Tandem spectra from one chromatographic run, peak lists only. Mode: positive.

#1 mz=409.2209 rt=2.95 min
86.0984 = 29
110.0653 = 16
129.1018 = 55
136.0728 = 25
145.0987 = 19
155.1156 = 20
170.0610 = 25
173.0947 = 17
183.1111 = 25
196.1020 = 15
201.1220 = 100
202.1238 = 22
209.1040 = 13
212.1038 = 22
215.1383 = 16
229.1536 = 31
235.1178 = 19
240.1332 = 14
244.1330 = 14
245.1376 = 14
263.1464 = 14
269.1256 = 21
323.1386 = 22
336.6809 = 13
336.7106 = 14
337.1912 = 13
386.1710 = 22
398.1719 = 15

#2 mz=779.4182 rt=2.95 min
144.0639 = 30
215.1376 = 22
325.1877 = 22
328.2331 = 30
374.1082 = 18
411.1876 = 21
507.7090 = 19
509.1788 = 18
531.2097 = 19
559.2680 = 18
585.3346 = 23
633.8032 = 18
637.9047 = 19
650.3349 = 26
661.2464 = 20
666.2190 = 26
669.8326 = 19
699.9372 = 18
723.3647 = 18
724.2107 = 19
749.3080 = 20
776.3046 = 25
776.3867 = 24
777.2711 = 24
777.3334 = 30
777.3724 = 36
777.4032 = 33
779.4100 = 100

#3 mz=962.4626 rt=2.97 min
203.1054 = 13
226.1175 = 4
274.0814 = 4
378.1728 = 4
418.1908 = 4
487.2640 = 4
524.0706 = 4
546.2508 = 5
663.7157 = 4
669.0229 = 6
670.3030 = 5
683.2976 = 5
692.0306 = 5
728.8505 = 4
762.8686 = 4
763.3478 = 5
769.3138 = 5
793.2460 = 4
828.2708 = 4
828.3980 = 4
838.8972 = 5
861.4185 = 4
862.2313 = 4
872.2901 = 4
957.4763 = 4
960.3274 = 4
960.3917 = 4
962.4653 = 100

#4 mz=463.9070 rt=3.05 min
110.0706 = 55
113.0692 = 13
120.0839 = 14
129.0999 = 32
132.1012 = 32
181.0651 = 13
186.1174 = 14
187.1095 = 12
187.1423 = 13
201.1215 = 19
202.1236 = 12
215.1396 = 100
216.0959 = 14
243.1308 = 22
244.0903 = 15
245.1288 = 14
253.1631 = 20
298.1317 = 15
304.1285 = 14
314.6810 = 13
329.1882 = 13
345.1629 = 13
352.1982 = 24
380.2190 = 15
381.2313 = 14
405.7256 = 18
454.2418 = 19
457.1819 = 18

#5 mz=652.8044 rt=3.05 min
86.0976 = 9
129.1039 = 32
171.0824 = 13
195.0777 = 9
197.1305 = 8
203.0991 = 17
215.1363 = 14
216.0986 = 8
217.1169 = 9
227.0634 = 10
231.0950 = 12
244.1280 = 24
258.1475 = 17
276.1511 = 18
371.1462 = 8
413.1553 = 11
420.1570 = 12
450.2430 = 9
507.2663 = 17
562.8668 = 9
574.1625 = 9
608.2546 = 10
626.8300 = 8
646.0015 = 8
649.8445 = 9
650.3150 = 10
651.2816 = 30
652.8022 = 100

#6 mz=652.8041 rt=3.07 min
129.1005 = 13
132.1026 = 7
147.1083 = 12
201.1236 = 11
203.1003 = 6
217.0790 = 6
226.1162 = 15
229.1174 = 19
230.1199 = 9
243.1315 = 7
244.1302 = 10
263.1414 = 6
274.1106 = 6
276.1514 = 8
389.2376 = 6
410.1894 = 8
427.2536 = 6
477.2210 = 6
485.2261 = 6
518.7519 = 6
523.7709 = 6
530.7756 = 7
536.6918 = 6
644.2833 = 7
649.3234 = 6
650.3025 = 8
651.2794 = 28
652.8032 = 100

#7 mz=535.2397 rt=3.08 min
102.0536 = 23
120.0822 = 27
129.1037 = 33
132.0987 = 32
181.0570 = 31
185.0927 = 24
197.1295 = 22
205.0958 = 39
215.1377 = 23
226.1196 = 25
227.0638 = 46
229.1558 = 27
235.1069 = 100
236.1099 = 36
243.1326 = 23
263.1343 = 31
264.1451 = 22
273.1327 = 31
291.1432 = 60
360.1895 = 26
395.2166 = 24
436.2018 = 32
438.2194 = 31
447.8759 = 26
459.2493 = 36
488.7228 = 29
512.2714 = 24
518.2812 = 37

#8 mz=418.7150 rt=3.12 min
84.0453 = 7
86.0937 = 14
120.0821 = 13
129.1035 = 17
130.0862 = 7
142.1235 = 6
143.1189 = 11
157.0975 = 7
157.1409 = 5
172.0649 = 5
183.1153 = 11
187.1441 = 100
188.1463 = 12
197.1290 = 5
201.1241 = 9
202.1276 = 5
215.1390 = 12
249.0683 = 5
266.1543 = 7
283.0980 = 6
284.1241 = 7
300.1552 = 6
305.1573 = 6
323.1482 = 6
354.1017 = 6
385.1364 = 7
388.2463 = 6
399.1368 = 7

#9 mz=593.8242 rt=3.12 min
86.0974 = 20
120.0801 = 27
129.1012 = 18
166.0911 = 15
187.1072 = 28
215.1357 = 22
229.1178 = 100
230.1142 = 25
231.1091 = 19
247.1324 = 28
259.0881 = 16
269.1112 = 15
276.1065 = 19
359.1612 = 17
406.2392 = 18
406.7358 = 17
415.7480 = 16
440.6984 = 16
443.2075 = 15
466.7263 = 18
535.2792 = 31
584.8219 = 16
591.2194 = 18
591.3387 = 19
591.8182 = 15
592.2553 = 22
592.3171 = 20
593.8196 = 42

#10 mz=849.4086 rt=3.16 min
110.0747 = 3
204.0854 = 3
217.1173 = 2
229.1572 = 3
230.1466 = 3
246.1424 = 2
290.1719 = 3
326.1626 = 2
344.1764 = 2
348.1660 = 21
349.1682 = 5
366.1420 = 2
371.1761 = 3
379.2128 = 2
484.2331 = 4
502.2485 = 26
503.2580 = 8
560.2518 = 9
561.2445 = 4
588.2248 = 2
639.2513 = 2
639.3059 = 3
661.2938 = 6
662.2963 = 3
701.2871 = 2
831.4124 = 4
832.3897 = 2
849.4095 = 100

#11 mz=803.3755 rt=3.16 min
126.0518 = 21
168.0643 = 17
201.1227 = 13
217.0854 = 20
274.0998 = 14
298.1742 = 15
337.1784 = 14
397.2376 = 13
406.2013 = 13
415.2527 = 35
424.2181 = 15
450.1570 = 15
458.2203 = 31
472.2742 = 29
555.2091 = 18
559.3115 = 49
573.2042 = 23
640.2834 = 23
650.2776 = 33
658.2994 = 22
668.2873 = 71
669.2843 = 20
686.2958 = 54
739.1400 = 14
800.3780 = 13
801.3751 = 17
801.4680 = 20
803.3813 = 100

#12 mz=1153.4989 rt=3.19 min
229.1590 = 5
292.0997 = 5
324.1782 = 4
403.1801 = 4
427.1400 = 5
438.2235 = 6
457.2573 = 4
529.2608 = 4
531.2677 = 5
533.2207 = 5
604.3016 = 4
605.3580 = 4
645.2994 = 7
717.3101 = 5
742.2260 = 6
766.3873 = 5
822.4918 = 5
849.4005 = 5
852.4409 = 5
860.3741 = 5
887.7805 = 6
976.4309 = 4
988.4262 = 7
989.4846 = 4
1015.0529 = 5
1081.7246 = 4
1093.9512 = 5
1153.5012 = 100

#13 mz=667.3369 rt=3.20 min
110.0697 = 9
120.0806 = 28
129.1032 = 12
159.0764 = 7
167.1166 = 14
200.1396 = 7
213.0854 = 19
215.1422 = 8
226.1536 = 12
227.1018 = 8
230.1116 = 100
231.1062 = 9
235.1161 = 10
244.1604 = 9
251.1019 = 8
263.1391 = 13
297.1564 = 37
298.1578 = 10
312.1528 = 8
325.1497 = 40
326.1693 = 8
330.1647 = 7
335.1630 = 8
343.1928 = 8
376.2004 = 8
569.3267 = 8
664.3295 = 9
665.3076 = 8

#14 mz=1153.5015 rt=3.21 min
230.1050 = 3
245.1202 = 4
272.1622 = 4
279.1438 = 3
366.1445 = 4
465.1894 = 3
489.2501 = 5
531.2764 = 3
592.3010 = 3
609.2134 = 3
646.2977 = 3
647.2354 = 3
688.3790 = 3
689.4001 = 5
707.2950 = 3
718.3442 = 3
758.3223 = 3
778.3657 = 3
788.2724 = 3
811.4023 = 3
815.4209 = 3
874.8345 = 3
941.3545 = 5
942.3439 = 4
989.4421 = 3
1136.4717 = 3
1150.6687 = 3
1153.4977 = 100

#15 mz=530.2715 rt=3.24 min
86.0975 = 13
110.0685 = 6
120.0793 = 11
129.1025 = 8
159.0903 = 13
187.1096 = 6
199.0748 = 6
199.1773 = 11
200.1361 = 5
201.1225 = 6
206.1282 = 5
211.1422 = 6
213.0904 = 5
215.1391 = 9
217.1355 = 5
229.1541 = 14
253.0946 = 6
263.1380 = 5
268.1381 = 20
286.1773 = 7
300.1598 = 6
373.2252 = 5
417.2346 = 5
456.2565 = 6
511.2576 = 5
516.7012 = 5
528.2925 = 6
530.2679 = 100

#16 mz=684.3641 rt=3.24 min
187.1143 = 6
213.0887 = 7
215.1361 = 6
216.1164 = 6
229.1557 = 18
233.1497 = 10
244.0950 = 6
312.1956 = 7
316.1090 = 7
330.1725 = 9
342.2403 = 7
405.1490 = 6
473.2235 = 6
483.2166 = 12
484.2371 = 7
502.2495 = 7
513.2319 = 6
521.2062 = 7
543.2810 = 6
567.7829 = 6
674.3679 = 20
675.3812 = 8
676.3210 = 7
681.3425 = 15
682.3422 = 15
682.3848 = 17
682.8165 = 7
684.3616 = 100

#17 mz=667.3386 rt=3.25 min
110.0695 = 5
129.1005 = 5
136.0760 = 6
138.0592 = 5
150.0560 = 5
155.0801 = 6
186.0887 = 5
188.0978 = 4
195.0855 = 6
215.1423 = 6
227.0966 = 5
230.1119 = 100
231.1160 = 13
261.1218 = 8
294.1281 = 4
295.1591 = 4
297.1539 = 42
324.1289 = 6
325.1492 = 22
343.2018 = 5
360.1894 = 4
372.1410 = 4
390.1367 = 5
438.2509 = 4
540.2987 = 4
619.8728 = 4
664.3655 = 5
665.3267 = 5

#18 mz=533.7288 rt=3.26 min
86.0950 = 18
120.0819 = 40
129.1010 = 14
136.0731 = 16
169.0733 = 15
170.0593 = 29
187.1080 = 14
187.1431 = 13
197.1263 = 13
215.1344 = 26
216.1014 = 14
225.0637 = 16
229.1563 = 23
230.1224 = 13
256.1042 = 23
263.1383 = 28
269.1339 = 13
273.1322 = 45
301.1254 = 14
302.1094 = 17
314.0980 = 14
455.9250 = 19
469.2509 = 13
509.2453 = 15
516.6992 = 18
525.2191 = 15
531.2717 = 100
533.7261 = 34

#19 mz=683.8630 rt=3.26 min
185.0909 = 13
187.1467 = 10
203.1003 = 25
229.1566 = 31
230.1134 = 17
233.1446 = 12
243.1458 = 10
263.1378 = 13
277.1170 = 12
286.1805 = 11
293.1230 = 15
299.1012 = 12
299.1677 = 12
369.1687 = 14
398.1636 = 11
470.2903 = 16
483.2207 = 11
497.6943 = 11
518.6289 = 12
552.6166 = 12
557.2458 = 10
618.3123 = 14
663.2670 = 11
674.3668 = 26
681.2893 = 18
681.3259 = 19
681.3904 = 14
683.8638 = 100

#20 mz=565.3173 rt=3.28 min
115.0874 = 18
132.1028 = 11
157.0939 = 10
169.1358 = 8
173.1271 = 8
187.1088 = 11
195.1177 = 8
201.1225 = 13
215.1033 = 8
215.1445 = 14
243.1353 = 11
244.1288 = 10
249.1224 = 15
263.1364 = 9
277.1176 = 25
279.0688 = 9
282.1544 = 11
285.1340 = 12
300.1300 = 8
303.1166 = 12
401.2079 = 8
417.1683 = 13
436.2173 = 9
455.1805 = 10
522.2893 = 9
548.2811 = 10
556.8026 = 14
565.3172 = 100

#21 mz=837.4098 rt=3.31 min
86.0968 = 19
166.0954 = 12
168.0669 = 14
172.0681 = 17
215.1354 = 18
287.1320 = 13
301.1112 = 21
323.1711 = 13
345.1368 = 13
387.1845 = 13
441.1806 = 15
442.1722 = 16
458.2018 = 13
474.2191 = 12
510.2866 = 13
515.2482 = 24
573.2876 = 13
629.3177 = 19
633.3229 = 13
638.2714 = 15
672.3256 = 31
701.5896 = 12
794.4026 = 18
795.0081 = 13
820.3808 = 19
821.3779 = 21
833.4790 = 13
837.4141 = 100

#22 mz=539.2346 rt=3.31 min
110.0692 = 17
115.0877 = 16
136.0776 = 100
137.0771 = 13
141.0664 = 14
166.0821 = 27
173.0921 = 14
185.1652 = 18
198.1204 = 15
205.0970 = 21
207.1143 = 14
211.1413 = 18
217.0803 = 23
242.1504 = 13
243.1375 = 22
245.0768 = 51
251.0990 = 26
263.1413 = 15
277.1178 = 27
279.0972 = 24
295.1632 = 74
358.1726 = 17
362.1339 = 15
368.1583 = 13
448.2388 = 14
475.2128 = 13
500.2300 = 15
539.2345 = 16

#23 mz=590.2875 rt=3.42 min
102.0564 = 23
136.0757 = 59
173.0904 = 15
182.0822 = 47
183.1519 = 15
187.1430 = 19
193.0958 = 30
215.1375 = 41
229.1544 = 50
231.1683 = 16
239.1017 = 100
240.1073 = 15
243.1342 = 17
246.0927 = 21
263.1349 = 20
293.1127 = 22
322.1511 = 31
340.1616 = 31
344.1800 = 15
345.1424 = 18
350.1336 = 28
357.1755 = 26
395.2049 = 21
421.2242 = 19
439.2306 = 30
456.2386 = 19
459.2144 = 32
590.2899 = 27

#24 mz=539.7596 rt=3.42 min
120.0832 = 21
129.0661 = 19
136.0746 = 91
137.0804 = 22
165.0542 = 32
171.1122 = 19
173.0960 = 23
182.0816 = 100
183.1500 = 46
188.0701 = 61
197.1264 = 43
211.1410 = 35
229.1200 = 20
231.0990 = 19
239.1032 = 94
240.1063 = 19
245.0775 = 21
249.1185 = 20
251.1006 = 22
263.1446 = 18
276.1481 = 20
279.1678 = 31
293.1101 = 24
294.1573 = 20
302.1608 = 19
338.1782 = 34
368.1465 = 30
436.2445 = 24

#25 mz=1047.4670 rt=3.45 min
200.1373 = 4
279.1799 = 4
322.1575 = 4
372.1744 = 3
396.2432 = 3
439.9312 = 3
457.2824 = 4
512.2332 = 3
559.3694 = 3
585.2540 = 7
591.2368 = 3
660.2864 = 3
675.3124 = 7
689.8804 = 4
705.8970 = 3
795.3289 = 4
799.3459 = 3
819.8690 = 3
837.1097 = 3
844.1265 = 4
848.4557 = 4
867.2559 = 3
871.8594 = 3
1017.1519 = 3
1044.5050 = 7
1045.4835 = 6
1045.5332 = 7
1047.4652 = 100

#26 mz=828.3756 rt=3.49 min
84.0847 = 12
120.0820 = 17
138.0552 = 11
174.0925 = 13
185.1249 = 13
188.1209 = 13
201.1211 = 17
215.1389 = 15
250.1172 = 11
279.0967 = 13
339.1734 = 16
341.1069 = 26
426.2027 = 68
427.1997 = 12
454.1935 = 100
499.2155 = 11
500.2397 = 14
508.2146 = 14
512.1735 = 12
525.2275 = 49
547.1560 = 12
574.7981 = 11
640.2577 = 51
664.2328 = 13
682.2466 = 15
700.2601 = 22
711.2877 = 17
825.3676 = 12

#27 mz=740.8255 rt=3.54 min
116.0690 = 10
187.1099 = 11
189.0865 = 17
189.1230 = 46
215.1402 = 12
217.1223 = 17
263.1440 = 9
272.1255 = 8
290.1695 = 66
392.1812 = 9
413.2394 = 18
414.2450 = 10
517.6942 = 9
528.3185 = 8
555.3607 = 12
587.2617 = 9
599.7704 = 10
638.2850 = 8
647.2708 = 25
647.3134 = 9
649.3185 = 10
722.8204 = 14
731.8093 = 12
737.8465 = 12
737.9814 = 10
738.3903 = 9
739.3047 = 9
740.8220 = 100

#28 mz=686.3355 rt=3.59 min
136.0752 = 15
198.1314 = 13
215.1386 = 34
229.1533 = 100
243.1339 = 19
286.1723 = 13
326.1730 = 18
327.1339 = 30
345.1429 = 22
368.1548 = 23
386.1671 = 14
401.2322 = 14
440.2135 = 69
441.2155 = 19
458.2193 = 29
520.2691 = 17
584.2437 = 18
588.3080 = 27
589.2937 = 32
603.2112 = 16
680.0086 = 15
680.3564 = 31
680.6625 = 22
680.9860 = 17
683.3380 = 22
684.1045 = 15
684.3162 = 19
684.3701 = 57

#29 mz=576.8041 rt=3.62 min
157.1329 = 18
171.0783 = 14
185.1615 = 19
200.1400 = 33
212.0991 = 20
215.1352 = 25
216.0978 = 26
229.1625 = 19
231.0616 = 34
245.1279 = 20
310.1076 = 16
330.1441 = 16
351.1847 = 15
371.2292 = 14
391.2002 = 31
404.7581 = 32
405.2664 = 22
405.7538 = 17
444.7484 = 15
461.7793 = 26
484.3226 = 100
485.3210 = 22
553.2987 = 18
567.5561 = 14
568.2931 = 27
573.2652 = 16
575.2725 = 23
576.8122 = 14

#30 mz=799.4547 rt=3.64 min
187.1076 = 38
213.1578 = 7
215.1408 = 24
227.1035 = 8
231.0981 = 8
289.1568 = 12
300.1548 = 34
356.1780 = 7
397.2811 = 8
399.2280 = 48
400.2278 = 15
401.2060 = 16
401.2401 = 11
446.1421 = 8
500.2758 = 27
501.2683 = 7
512.3074 = 29
513.3154 = 9
514.2853 = 18
547.2316 = 9
577.3394 = 9
595.3384 = 16
596.3531 = 10
613.3517 = 100
614.3572 = 23
781.3541 = 9
796.4147 = 9
797.3784 = 9

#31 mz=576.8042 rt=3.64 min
87.0541 = 13
159.0896 = 14
161.0711 = 13
201.1227 = 29
212.1028 = 25
215.1403 = 14
216.0953 = 14
226.1181 = 20
229.1142 = 17
231.0605 = 34
240.1301 = 13
263.1020 = 14
297.1494 = 12
301.1589 = 20
345.1059 = 13
391.2094 = 15
404.7528 = 67
405.2583 = 26
440.2170 = 12
444.7533 = 13
460.1909 = 19
461.7798 = 13
484.3191 = 100
485.3280 = 32
500.2029 = 14
540.1652 = 13
559.2759 = 14
568.2895 = 25

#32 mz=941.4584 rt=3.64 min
118.0844 = 8
183.1473 = 5
211.1427 = 10
212.1481 = 7
229.1498 = 5
293.1088 = 5
350.1337 = 5
374.2079 = 15
411.2578 = 9
503.2518 = 19
531.2090 = 14
531.2556 = 5
556.2944 = 6
574.3182 = 10
584.3457 = 5
615.2514 = 5
621.3828 = 5
685.3764 = 6
703.3602 = 11
704.3554 = 8
741.3436 = 100
741.6835 = 5
742.3500 = 53
743.3491 = 12
760.3799 = 12
795.0326 = 5
845.0641 = 5
872.6296 = 5

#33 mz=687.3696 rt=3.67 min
136.0767 = 32
137.0766 = 17
169.1321 = 15
187.1083 = 27
187.1480 = 18
189.0840 = 13
197.1264 = 35
201.1239 = 20
215.1444 = 15
228.1409 = 14
229.1149 = 33
243.1289 = 14
284.1554 = 28
286.1720 = 54
298.1686 = 14
302.1612 = 23
303.1743 = 16
318.1813 = 14
319.1805 = 13
342.2068 = 32
383.2303 = 29
423.2177 = 40
424.2211 = 15
454.2289 = 14
491.2465 = 16
522.2852 = 17
588.3002 = 100
589.2990 = 19

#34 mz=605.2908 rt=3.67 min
129.1034 = 20
136.0743 = 15
185.0568 = 20
197.1251 = 12
198.1294 = 12
201.1232 = 26
202.0793 = 27
203.1029 = 19
212.0627 = 13
214.1259 = 14
215.1374 = 15
217.1377 = 13
226.1144 = 14
226.1577 = 19
227.0968 = 16
230.0783 = 70
247.1212 = 12
257.1567 = 11
263.1361 = 100
264.1423 = 26
267.1461 = 11
298.1172 = 11
300.1544 = 12
314.1667 = 11
341.1448 = 11
365.1313 = 11
432.1726 = 13
473.1689 = 11

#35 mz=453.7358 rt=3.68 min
120.0833 = 57
132.0800 = 21
136.0735 = 18
155.1218 = 19
157.0988 = 19
166.0873 = 18
173.1286 = 100
184.0800 = 17
201.1221 = 62
202.0822 = 30
215.1417 = 18
229.1558 = 37
230.0769 = 66
237.1272 = 19
254.1652 = 26
263.1399 = 18
281.1156 = 33
293.1618 = 29
304.1650 = 25
343.1586 = 33
352.7048 = 18
373.2281 = 21
384.2076 = 21
401.2262 = 19
417.2457 = 32
418.2426 = 22
451.2297 = 23
452.2191 = 19

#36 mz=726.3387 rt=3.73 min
129.1029 = 16
159.0944 = 3
167.0863 = 3
185.1660 = 6
187.1084 = 5
213.1600 = 4
226.1173 = 8
229.1504 = 5
240.1355 = 6
247.1138 = 4
254.0608 = 5
294.1825 = 3
300.1622 = 4
316.1303 = 3
316.1537 = 3
355.1609 = 5
373.1729 = 6
471.2003 = 4
500.2749 = 3
545.2439 = 3
583.3112 = 3
649.7058 = 3
652.8288 = 3
717.3696 = 3
717.8246 = 3
723.3657 = 9
724.3784 = 6
726.3411 = 100

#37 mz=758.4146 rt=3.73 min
185.1662 = 7
187.1079 = 100
188.1121 = 8
213.1573 = 5
229.1608 = 4
288.1534 = 28
401.2418 = 4
558.3017 = 14
559.2964 = 9
614.8328 = 11
615.3400 = 5
656.8674 = 4
665.3642 = 17
665.8694 = 19
666.8785 = 5
749.4121 = 10
749.9060 = 4
756.3168 = 5
756.7096 = 7
758.4194 = 19

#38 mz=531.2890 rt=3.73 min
120.0800 = 8
171.1111 = 5
187.0705 = 5
201.1240 = 8
215.1381 = 72
216.1422 = 6
229.1556 = 4
273.1690 = 8
276.0424 = 100
277.0431 = 17
278.0354 = 6
279.1232 = 4
300.1522 = 8
362.2114 = 11

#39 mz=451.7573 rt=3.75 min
86.0972 = 6
120.0792 = 7
173.1283 = 100
174.1313 = 9
184.0712 = 8
185.0533 = 6
201.1233 = 22
202.0787 = 12
230.0775 = 27
249.1250 = 5
254.1597 = 24
271.1740 = 6
279.1625 = 4
281.1112 = 11
284.1257 = 5
288.2036 = 10
293.1591 = 5
298.1375 = 5
302.1720 = 7
304.1596 = 7
343.1599 = 7
351.6982 = 24
352.1978 = 10
373.2354 = 5
386.1676 = 5
401.2319 = 11
417.2445 = 16
433.2172 = 5

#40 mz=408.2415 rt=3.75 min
112.0843 = 32
120.0805 = 33
129.1012 = 52
157.0991 = 24
183.1518 = 24
185.0964 = 30
195.1122 = 47
205.1146 = 31
211.1429 = 46
212.1422 = 28
237.1341 = 37
249.1272 = 27
254.1603 = 100
261.1244 = 23
284.1603 = 41
292.1926 = 25
302.1723 = 39
326.1701 = 80
327.1891 = 41
342.6935 = 39
351.6980 = 35
352.2014 = 25
367.2454 = 72
368.2493 = 29
373.2357 = 38
384.2076 = 28
401.2326 = 85
408.2446 = 36

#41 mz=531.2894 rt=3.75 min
86.0969 = 9
120.0808 = 4
129.1030 = 6
132.1001 = 6
159.0933 = 7
187.1040 = 5
201.1226 = 5
215.1397 = 43
216.1388 = 5
276.0416 = 100
277.0432 = 22
278.0375 = 14
350.6921 = 8
362.2076 = 6

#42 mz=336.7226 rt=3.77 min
86.0989 = 12
115.0865 = 8
120.0822 = 9
130.0633 = 8
140.0804 = 8
152.0804 = 7
154.0960 = 9
169.1070 = 44
169.1358 = 7
170.1160 = 8
178.0454 = 7
186.1365 = 23
187.0934 = 9
188.0731 = 9
197.1024 = 8
214.1327 = 21
226.1597 = 7
238.1678 = 8
267.1816 = 7
268.1708 = 11
282.1982 = 7
294.0123 = 7
299.2192 = 100
300.2162 = 8
309.1899 = 7
326.2329 = 14
327.2138 = 41
328.2172 = 13

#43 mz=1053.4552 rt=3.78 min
215.0788 = 6
215.1315 = 6
393.1625 = 8
429.2123 = 6
478.2034 = 18
495.1823 = 9
500.2657 = 9
534.2111 = 8
537.3107 = 6
557.7624 = 7
613.3049 = 6
687.2942 = 6
689.3432 = 6
704.3223 = 24
705.3281 = 10
816.3678 = 9
833.3609 = 42
834.3747 = 24
851.3215 = 7
869.3248 = 6
902.5037 = 9
946.4087 = 6
952.2245 = 6
964.4037 = 16
965.4145 = 13
1020.3364 = 7
1049.5815 = 6
1053.4539 = 100

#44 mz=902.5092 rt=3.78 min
116.0713 = 3
129.1007 = 4
185.1422 = 2
201.1265 = 2
204.0873 = 4
215.0921 = 3
215.1395 = 2
407.6744 = 3
445.2044 = 2
625.3324 = 3
742.4226 = 3
778.8983 = 3
796.3516 = 3
811.8147 = 2
843.3611 = 3
843.6224 = 2
844.1069 = 2
844.1507 = 2
861.1404 = 4
861.3770 = 12
861.6299 = 3
861.8994 = 3
883.4153 = 3
885.6836 = 2
890.9966 = 3
898.8861 = 5
900.3769 = 2
902.5054 = 100

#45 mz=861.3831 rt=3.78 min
295.1661 = 1
342.1681 = 1
601.9719 = 1
798.6607 = 1
824.0700 = 1
830.1056 = 1
840.3803 = 1
847.3547 = 1
849.1346 = 1
852.8567 = 1
853.8615 = 1
855.6890 = 1
856.9288 = 1
857.4539 = 1
857.6233 = 1
858.3890 = 1
858.5010 = 1
858.8182 = 1
859.2073 = 1
859.4172 = 1
859.7449 = 1
859.8569 = 1
861.3869 = 100

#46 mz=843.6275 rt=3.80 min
115.0869 = 4
229.1238 = 4
416.2379 = 4
454.1900 = 4
473.1840 = 4
499.7806 = 4
501.1839 = 15
514.2496 = 4
516.1540 = 4
560.2789 = 4
567.2198 = 4
572.2136 = 13
573.2131 = 5
601.3277 = 4
632.2403 = 4
643.2585 = 13
644.2599 = 5
646.8033 = 4
790.1552 = 4
814.1489 = 5
814.9360 = 4
839.4264 = 4
840.2989 = 4
840.8550 = 6
841.1057 = 4
841.3871 = 4
843.6268 = 100

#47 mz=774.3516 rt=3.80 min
130.0496 = 6
136.0739 = 18
158.0407 = 9
166.0892 = 8
201.1228 = 9
203.0715 = 6
227.1007 = 7
229.1584 = 11
231.0616 = 30
232.0626 = 9
251.1079 = 6
273.0717 = 24
298.1485 = 7
300.1577 = 8
388.0980 = 99
389.1021 = 21
437.1662 = 7
473.1868 = 36
474.1861 = 12
474.2440 = 7
501.1805 = 100
502.1817 = 20
542.3058 = 7
572.2189 = 61
573.2305 = 18
592.2578 = 7
643.2599 = 16
644.2620 = 7

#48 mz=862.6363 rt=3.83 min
860.8860 = 41
861.1338 = 100
862.6285 = 8

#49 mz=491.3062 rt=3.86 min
86.0952 = 25
102.0538 = 37
120.0792 = 24
129.1040 = 15
136.0745 = 26
155.0801 = 44
187.1034 = 31
197.1269 = 18
201.1217 = 36
203.1373 = 50
215.0990 = 20
215.1374 = 14
229.1173 = 15
243.1317 = 19
244.1316 = 21
256.1269 = 34
263.1359 = 100
284.1258 = 59
297.2070 = 19
325.7242 = 17
355.2741 = 17
383.2722 = 41
397.2000 = 15
446.7765 = 22
468.3672 = 68
469.3692 = 14
479.3305 = 25
486.2531 = 15

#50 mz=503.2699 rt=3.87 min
86.0973 = 14
129.0998 = 16
132.0983 = 13
136.0769 = 43
169.0936 = 16
201.1229 = 100
202.1231 = 14
214.1193 = 33
215.1360 = 16
216.0958 = 15
225.1192 = 14
228.1339 = 17
229.1216 = 18
230.0768 = 17
256.1512 = 14
263.1324 = 18
288.1962 = 19
289.1987 = 15
324.1424 = 15
329.1485 = 39
365.1844 = 16
397.2074 = 41
414.2314 = 22
417.2451 = 23
418.2384 = 18
438.7029 = 15
451.2280 = 25
500.6111 = 20

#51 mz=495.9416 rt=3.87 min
101.0746 = 37
102.0558 = 35
110.0726 = 30
120.0825 = 93
121.0815 = 37
129.0978 = 29
130.0887 = 44
136.0748 = 100
175.0853 = 30
187.1052 = 44
201.1212 = 30
215.1000 = 55
235.1116 = 66
240.1705 = 27
244.0875 = 27
248.0739 = 25
263.1076 = 32
276.1718 = 32
278.1408 = 26
294.1782 = 40
315.1196 = 28
318.1099 = 39
355.2817 = 31
397.2142 = 27
407.1675 = 30
424.1903 = 34
475.2793 = 27
495.9423 = 78

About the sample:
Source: Homo sapiens
Mass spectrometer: maXis
Run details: material: sputum; extract: ethyl acetate and methanol; method: Bruker maXis Impact II, C18 reversed-phase LC-MS/MS; clinical group: cystic fibrosis
Project: Longitudinal CF Sputum Samples
Repository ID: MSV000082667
